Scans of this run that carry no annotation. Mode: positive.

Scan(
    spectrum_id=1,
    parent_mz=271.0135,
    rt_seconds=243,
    peaks=[(113.9846, 4), (116.0523, 4), (123.0548, 4), (123.0719, 4), (124.0811, 12), (134.0587, 27), (149.0708, 12), (150.0538, 12), (152.0711, 100), (163.0801, 8), (166.0816, 8), (173.0733, 8), (176.0961, 21), (176.1110, 8), (191.0910, 8), (219.0791, 21), (220.0807, 8), (237.0891, 8)]
)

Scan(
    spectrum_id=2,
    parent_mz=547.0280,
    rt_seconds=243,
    peaks=[(133.0810, 16), (160.0419, 16), (292.9792, 16), (292.9961, 32), (309.1259, 32), (311.1279, 16), (354.1069, 32), (354.1334, 16), (355.1178, 16), (547.0350, 100)]
)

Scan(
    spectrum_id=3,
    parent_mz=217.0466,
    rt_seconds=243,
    peaks=[(56.0456, 5), (67.0547, 5), (71.0466, 5), (72.0748, 5), (72.0784, 10), (83.0502, 5), (95.0495, 5), (97.0754, 14), (111.0438, 5), (114.0461, 5), (125.0770, 100), (126.0754, 10), (127.0714, 14), (141.0643, 10), (144.0828, 14), (151.0487, 14), (169.0685, 24), (171.0788, 10)]
)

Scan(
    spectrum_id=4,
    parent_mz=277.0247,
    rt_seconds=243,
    peaks=[(97.0547, 25), (116.0084, 25), (116.0689, 25), (120.0077, 100), (147.9731, 25), (174.0119, 25), (187.0392, 25), (205.9779, 25), (215.0379, 25), (231.0266, 25), (231.0459, 25)]
)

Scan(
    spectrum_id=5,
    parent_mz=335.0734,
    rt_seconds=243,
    peaks=[(70.0646, 20), (80.9734, 20), (81.0290, 20), (98.9843, 100), (103.0845, 20), (109.0244, 40), (109.0332, 20), (114.0626, 20), (163.0585, 20), (194.1000, 40), (202.0240, 20), (245.0942, 20), (249.0235, 20), (277.0224, 60), (277.0364, 20)]
)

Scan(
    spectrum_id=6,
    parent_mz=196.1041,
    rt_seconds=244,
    peaks=[(77.0379, 50), (94.0356, 50), (108.0859, 100), (113.9456, 50), (123.0875, 50), (133.0712, 50), (150.0813, 50), (150.0916, 50), (163.0603, 100)]
)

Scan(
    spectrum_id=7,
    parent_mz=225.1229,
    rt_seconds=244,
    peaks=[(92.0499, 100), (101.9490, 100), (105.0325, 100), (195.0958, 100)]
)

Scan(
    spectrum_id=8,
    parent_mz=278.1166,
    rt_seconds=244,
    peaks=[(40.9625, 50), (40.9661, 17), (46.0660, 100), (120.0000, 9), (140.0181, 17), (169.0593, 17), (214.1423, 9)]
)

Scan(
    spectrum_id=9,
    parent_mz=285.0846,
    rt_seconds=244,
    peaks=[(136.0607, 100), (137.0476, 100), (153.0395, 100), (240.0974, 100)]
)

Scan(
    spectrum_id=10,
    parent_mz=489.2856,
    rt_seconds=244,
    peaks=[(86.0934, 33), (116.0658, 33), (155.0189, 33), (489.2850, 100)]
)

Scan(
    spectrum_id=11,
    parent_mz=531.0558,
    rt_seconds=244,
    peaks=[(277.0059, 33), (277.0222, 100), (298.9964, 33), (299.0231, 33), (350.9512, 33), (458.1027, 33)]
)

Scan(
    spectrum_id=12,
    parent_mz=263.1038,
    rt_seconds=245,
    peaks=[(46.0631, 4), (70.0633, 100), (94.0615, 4), (114.0341, 4), (116.0643, 4), (120.0739, 4), (120.0831, 4), (130.0588, 12), (132.0406, 12), (132.0471, 8), (157.0815, 40), (158.0411, 4), (158.0587, 24), (175.0867, 37), (203.0739, 4), (204.0643, 4), (204.1004, 4), (221.0949, 4)]
)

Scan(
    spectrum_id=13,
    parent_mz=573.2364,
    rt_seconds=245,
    peaks=[(72.0784, 5), (114.0296, 5), (155.0067, 10), (160.0418, 36), (160.0489, 25), (174.0489, 10), (217.0537, 5), (227.1641, 5), (227.1958, 5), (263.1395, 10), (309.1257, 69), (313.2779, 83), (317.0549, 10), (335.0972, 10), (341.2162, 15), (353.1106, 100), (353.1211, 55), (454.3060, 10)]
)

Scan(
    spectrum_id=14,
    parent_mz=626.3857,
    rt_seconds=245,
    peaks=[(212.1012, 33), (313.2580, 33), (314.0046, 33), (325.1832, 33), (353.1185, 33), (410.2588, 33), (416.2634, 33), (438.2761, 100), (523.3439, 33), (551.3256, 67), (551.3487, 67), (551.3586, 67), (596.2779, 33)]
)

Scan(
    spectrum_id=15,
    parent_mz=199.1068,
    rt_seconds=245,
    peaks=[(55.0528, 100), (69.0684, 100), (71.0597, 100), (85.9357, 100), (86.0309, 100), (93.0680, 100), (95.0523, 100), (98.9564, 100), (98.9690, 100), (153.0970, 100)]
)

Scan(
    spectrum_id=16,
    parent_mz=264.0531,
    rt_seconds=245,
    peaks=[(40.9598, 33), (67.9784, 67), (70.0669, 100), (71.0715, 67), (131.0624, 33), (131.0769, 33), (158.0801, 67), (159.0657, 67), (176.0812, 33), (200.0357, 33), (222.0950, 33)]
)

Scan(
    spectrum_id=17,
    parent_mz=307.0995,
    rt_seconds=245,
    peaks=[(141.0344, 100), (144.0643, 100)]
)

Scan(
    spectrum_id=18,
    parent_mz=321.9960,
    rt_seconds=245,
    peaks=[(84.9071, 100), (84.9175, 67)]
)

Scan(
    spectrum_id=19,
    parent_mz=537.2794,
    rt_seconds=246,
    peaks=[(81.0341, 33), (155.0156, 67), (281.0529, 33), (282.0573, 67), (282.0644, 33), (313.2857, 100), (359.2317, 33), (378.1118, 67), (378.1281, 33), (459.1625, 67)]
)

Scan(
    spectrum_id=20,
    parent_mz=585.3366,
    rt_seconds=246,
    peaks=[(109.0303, 50), (261.0309, 100), (282.0597, 50), (325.2722, 50), (371.2221, 50)]
)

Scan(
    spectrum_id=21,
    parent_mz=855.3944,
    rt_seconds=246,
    peaks=[(634.2070, 100)]
)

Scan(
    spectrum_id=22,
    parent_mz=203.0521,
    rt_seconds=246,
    peaks=[(58.9965, 60), (69.0765, 40), (70.0611, 20), (86.0947, 100), (86.9955, 40), (100.0188, 40), (100.0272, 40), (100.0343, 20), (116.0175, 40), (130.0621, 40), (144.0104, 20), (157.0817, 40)]
)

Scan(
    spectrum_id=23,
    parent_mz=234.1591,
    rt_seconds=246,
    peaks=[(57.0314, 5), (60.0764, 10), (61.0804, 5), (61.0870, 10), (83.0477, 5), (85.0263, 100), (86.0335, 54), (86.0921, 5), (87.0322, 86), (87.1003, 10), (101.0516, 5), (111.0424, 10), (144.0930, 5), (146.0988, 5), (155.0751, 5), (160.0758, 5), (161.0640, 10), (173.0734, 10)]
)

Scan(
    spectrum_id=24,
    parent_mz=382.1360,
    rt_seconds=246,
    peaks=[(116.0448, 100), (182.0722, 100), (251.1437, 100), (285.1005, 100), (347.2731, 100)]
)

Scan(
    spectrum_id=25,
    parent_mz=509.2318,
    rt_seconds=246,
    peaks=[(277.0015, 100), (277.0155, 100), (288.0693, 100)]
)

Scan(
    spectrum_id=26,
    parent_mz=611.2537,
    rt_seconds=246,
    peaks=[(185.0746, 50), (356.0719, 100), (416.0144, 50), (431.1803, 50)]
)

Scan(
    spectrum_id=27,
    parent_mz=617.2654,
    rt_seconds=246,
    peaks=[(286.9804, 16), (287.0161, 16), (437.2034, 46), (437.2386, 8), (499.1131, 8), (617.2714, 100)]
)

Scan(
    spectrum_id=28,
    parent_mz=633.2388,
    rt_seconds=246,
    peaks=[(302.9509, 40), (302.9753, 20), (453.1719, 40), (617.2610, 20), (633.2483, 100)]
)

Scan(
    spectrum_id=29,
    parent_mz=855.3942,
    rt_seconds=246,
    peaks=[(855.3266, 16), (855.4171, 100), (855.4787, 16), (855.5198, 8), (855.6390, 8)]
)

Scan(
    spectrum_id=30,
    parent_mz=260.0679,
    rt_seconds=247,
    peaks=[(85.0224, 33), (87.0387, 33), (201.0705, 33), (215.0380, 33), (216.0489, 100)]
)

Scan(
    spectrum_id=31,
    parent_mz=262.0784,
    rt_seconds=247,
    peaks=[(40.9598, 100), (84.0405, 13)]
)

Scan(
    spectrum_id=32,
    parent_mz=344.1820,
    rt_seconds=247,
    peaks=[(70.0610, 20), (72.0808, 100), (116.0675, 80), (133.0762, 20), (243.0307, 20), (269.1067, 20)]
)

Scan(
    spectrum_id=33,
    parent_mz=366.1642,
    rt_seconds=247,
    peaks=[(70.0681, 50), (144.8700, 50), (223.1013, 50), (237.1303, 50), (239.0970, 50), (250.0625, 50), (269.0952, 50), (269.1159, 100), (269.1274, 50)]
)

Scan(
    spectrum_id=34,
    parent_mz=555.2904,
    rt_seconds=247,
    peaks=[(83.0886, 7), (109.0919, 7), (123.1203, 7), (125.1305, 7), (155.0086, 22), (155.0278, 7), (239.2404, 15), (244.0438, 7), (244.0636, 15), (244.0768, 15), (244.0921, 7), (313.2409, 7), (313.2657, 36), (313.2807, 100), (317.0576, 7), (393.2478, 15), (401.2917, 15), (477.1367, 15)]
)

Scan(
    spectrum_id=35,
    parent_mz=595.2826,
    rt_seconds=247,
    peaks=[(265.0122, 33), (283.0139, 67), (283.0281, 100), (313.2757, 33), (415.1979, 33), (415.2180, 100), (415.2380, 67), (430.0780, 33), (433.2340, 67), (577.2681, 33)]
)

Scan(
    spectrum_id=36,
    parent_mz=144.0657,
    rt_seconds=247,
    peaks=[(44.0485, 50), (45.0313, 50), (53.0005, 50), (55.0184, 50), (70.0234, 50), (77.0331, 100), (84.0791, 50), (91.0496, 50), (91.0617, 100), (103.0574, 100), (105.0498, 50), (116.0584, 100), (117.0597, 100)]
)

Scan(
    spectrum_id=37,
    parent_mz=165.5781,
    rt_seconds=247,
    peaks=[(77.0380, 17), (79.0553, 6), (91.0577, 6), (93.0666, 12), (103.0560, 68), (120.0816, 100)]
)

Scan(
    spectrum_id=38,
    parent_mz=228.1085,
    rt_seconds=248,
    peaks=[(59.0461, 14), (81.0316, 14), (83.0515, 14), (84.0444, 28), (86.0309, 14), (96.0412, 28), (98.0623, 14), (109.0538, 28), (109.0978, 14), (110.0731, 28), (126.0565, 14), (138.0481, 42), (138.0811, 14), (152.0590, 100), (154.0705, 14), (166.0672, 14), (182.0721, 28), (228.1098, 55)]
)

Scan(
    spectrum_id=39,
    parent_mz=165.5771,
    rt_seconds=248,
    peaks=[(77.0380, 16), (79.0565, 8), (91.0536, 8), (93.0693, 12), (103.0531, 61), (120.0785, 100)]
)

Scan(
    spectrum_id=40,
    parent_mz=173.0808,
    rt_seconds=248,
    peaks=[(77.0330, 33), (77.0417, 33), (85.0275, 33), (103.0588, 67), (120.0770, 67), (120.0816, 100)]
)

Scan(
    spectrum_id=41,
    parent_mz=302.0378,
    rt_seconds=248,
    peaks=[(80.9481, 100), (126.0848, 8), (159.0904, 17), (226.0684, 8), (244.0657, 17), (244.0810, 25), (244.0920, 8)]
)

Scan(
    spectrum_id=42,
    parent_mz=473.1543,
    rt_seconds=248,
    peaks=[(137.0428, 4), (226.0641, 8), (226.0789, 4), (227.0815, 4), (244.0745, 11), (252.0417, 4), (252.0663, 8), (270.0710, 15), (281.0079, 4), (312.0679, 4), (312.0853, 4), (336.0781, 4), (372.1104, 11), (437.1179, 8), (437.1355, 8), (455.1361, 19), (455.1601, 15), (473.1483, 100)]
)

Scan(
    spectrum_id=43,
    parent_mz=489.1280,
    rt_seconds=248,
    peaks=[(210.0495, 50), (268.0564, 50), (286.0430, 50), (388.0649, 50), (471.1057, 100), (471.1209, 100)]
)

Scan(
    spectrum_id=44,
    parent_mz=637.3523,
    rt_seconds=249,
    peaks=[(86.0986, 20), (146.0529, 20), (188.0630, 40), (188.0765, 40), (199.1759, 20), (204.0925, 20), (205.1015, 20), (304.1258, 50), (322.1496, 72), (407.2105, 30), (407.2304, 40), (417.2073, 40), (435.2191, 100), (520.3010, 57), (520.3234, 30), (530.3043, 40), (548.3010, 69), (548.3306, 40)]
)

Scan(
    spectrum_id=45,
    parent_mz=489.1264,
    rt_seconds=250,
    peaks=[(146.0530, 50), (188.0670, 100), (205.0997, 100), (280.9965, 50), (281.0153, 100), (286.0433, 50), (471.1306, 100), (471.1489, 100)]
)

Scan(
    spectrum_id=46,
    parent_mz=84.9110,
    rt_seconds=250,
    peaks=[(55.0173, 3), (84.9123, 100)]
)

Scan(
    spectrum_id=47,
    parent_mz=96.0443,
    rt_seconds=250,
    peaks=[(41.0399, 100), (66.0311, 33)]
)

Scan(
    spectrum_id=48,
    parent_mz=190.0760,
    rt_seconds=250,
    peaks=[(91.0577, 33), (92.0581, 33), (117.0552, 33), (118.0638, 67), (118.0745, 33), (119.0660, 100), (120.0740, 67), (143.0710, 33), (144.0644, 33), (146.0632, 33), (146.0836, 67), (148.0672, 33), (172.0582, 33)]
)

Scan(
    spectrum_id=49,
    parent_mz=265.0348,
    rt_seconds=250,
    peaks=[(100.0708, 50), (122.0733, 100), (144.0340, 50), (144.0442, 50), (161.0427, 50)]
)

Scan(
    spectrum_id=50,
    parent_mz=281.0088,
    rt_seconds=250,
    peaks=[(59.0613, 100), (136.0659, 50), (265.0124, 50), (281.0059, 50)]
)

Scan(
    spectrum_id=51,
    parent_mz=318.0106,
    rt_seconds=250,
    peaks=[(86.8998, 8), (96.9205, 100), (173.1308, 8)]
)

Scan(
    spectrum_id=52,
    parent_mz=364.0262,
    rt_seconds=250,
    peaks=[(70.0681, 100), (84.9123, 100), (120.0802, 100)]
)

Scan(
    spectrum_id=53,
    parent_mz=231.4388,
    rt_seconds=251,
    peaks=[(85.0224, 33), (85.0276, 100)]
)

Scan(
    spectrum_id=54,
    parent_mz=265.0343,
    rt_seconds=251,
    peaks=[(40.9589, 33), (122.0670, 100)]
)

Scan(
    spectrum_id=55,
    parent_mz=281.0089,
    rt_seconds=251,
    peaks=[(59.0602, 50), (88.0261, 100), (281.0105, 100)]
)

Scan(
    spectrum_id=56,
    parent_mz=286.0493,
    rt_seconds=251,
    peaks=[(160.0384, 67), (204.0224, 33), (204.0384, 67), (227.0669, 33), (244.0790, 67), (245.0679, 33), (245.0877, 100)]
)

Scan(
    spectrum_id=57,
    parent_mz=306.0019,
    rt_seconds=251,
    peaks=[(84.9097, 100), (174.0416, 4)]
)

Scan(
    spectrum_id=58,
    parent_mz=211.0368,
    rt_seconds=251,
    peaks=[(77.0393, 67), (77.0442, 33), (91.0550, 33), (93.0626, 33), (103.0589, 100), (105.0441, 33)]
)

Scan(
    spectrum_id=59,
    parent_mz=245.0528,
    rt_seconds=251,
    peaks=[(40.9589, 100), (67.9830, 19), (81.9907, 6), (84.0753, 6), (104.1043, 96), (112.1156, 6), (112.8921, 6), (144.0745, 6), (158.0253, 6), (158.0342, 6), (160.0438, 12)]
)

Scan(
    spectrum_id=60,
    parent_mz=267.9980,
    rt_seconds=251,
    peaks=[(94.9276, 50), (136.0527, 100), (136.0642, 100)]
)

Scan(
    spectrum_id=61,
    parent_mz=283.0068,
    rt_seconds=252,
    peaks=[(40.9589, 100)]
)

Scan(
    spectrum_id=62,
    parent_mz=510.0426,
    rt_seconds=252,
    peaks=[(176.8746, 6), (223.9690, 6), (267.9899, 22), (268.0175, 17), (281.0105, 100), (283.0116, 6)]
)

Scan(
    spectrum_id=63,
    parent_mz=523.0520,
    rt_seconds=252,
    peaks=[(241.9913, 5), (281.0105, 100)]
)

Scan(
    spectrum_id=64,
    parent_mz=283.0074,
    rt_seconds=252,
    peaks=[(40.9607, 100), (112.8936, 8)]
)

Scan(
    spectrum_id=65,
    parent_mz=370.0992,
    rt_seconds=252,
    peaks=[(144.0728, 25), (146.0598, 50), (188.0593, 50), (188.0670, 100), (191.9117, 25), (241.9957, 25)]
)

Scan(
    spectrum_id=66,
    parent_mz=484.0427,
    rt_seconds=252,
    peaks=[(241.9913, 22), (281.0105, 100)]
)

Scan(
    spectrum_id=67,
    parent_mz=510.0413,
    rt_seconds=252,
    peaks=[(160.8822, 3), (223.9627, 3), (223.9796, 3), (242.9913, 6), (261.9330, 3), (267.9761, 3), (267.9968, 34), (281.0105, 100), (283.0093, 3), (450.0335, 3)]
)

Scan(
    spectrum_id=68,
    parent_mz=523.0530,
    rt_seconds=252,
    peaks=[(242.0023, 7), (281.0058, 100), (318.9597, 7), (319.9769, 4)]
)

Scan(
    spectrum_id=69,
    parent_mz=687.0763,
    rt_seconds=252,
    peaks=[(242.0001, 88), (281.0081, 100), (445.0304, 7), (484.0249, 24)]
)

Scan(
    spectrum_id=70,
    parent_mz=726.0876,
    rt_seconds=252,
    peaks=[(241.9913, 15), (281.0105, 100), (484.0435, 15), (523.0519, 26), (726.0777, 4)]
)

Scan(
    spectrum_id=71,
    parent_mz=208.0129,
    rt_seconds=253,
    peaks=[(59.0461, 25), (104.1043, 50), (105.1133, 100), (105.1190, 75), (120.0909, 50), (121.0909, 50)]
)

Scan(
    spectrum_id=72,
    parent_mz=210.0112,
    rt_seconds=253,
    peaks=[(40.9598, 100), (147.0635, 19)]
)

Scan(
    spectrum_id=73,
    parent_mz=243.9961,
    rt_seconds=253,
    peaks=[(40.9625, 100), (85.0211, 3), (99.0906, 3), (104.1115, 7), (105.1104, 10)]
)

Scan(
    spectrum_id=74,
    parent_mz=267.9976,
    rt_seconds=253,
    peaks=[(114.8942, 18), (136.0576, 100)]
)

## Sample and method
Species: Homo sapiens
MS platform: ABI Sciex 6600 TripleTOF
Strain: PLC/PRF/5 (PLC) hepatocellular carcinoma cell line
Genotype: circLARP2 knockout
Material: Cultured cells
Sample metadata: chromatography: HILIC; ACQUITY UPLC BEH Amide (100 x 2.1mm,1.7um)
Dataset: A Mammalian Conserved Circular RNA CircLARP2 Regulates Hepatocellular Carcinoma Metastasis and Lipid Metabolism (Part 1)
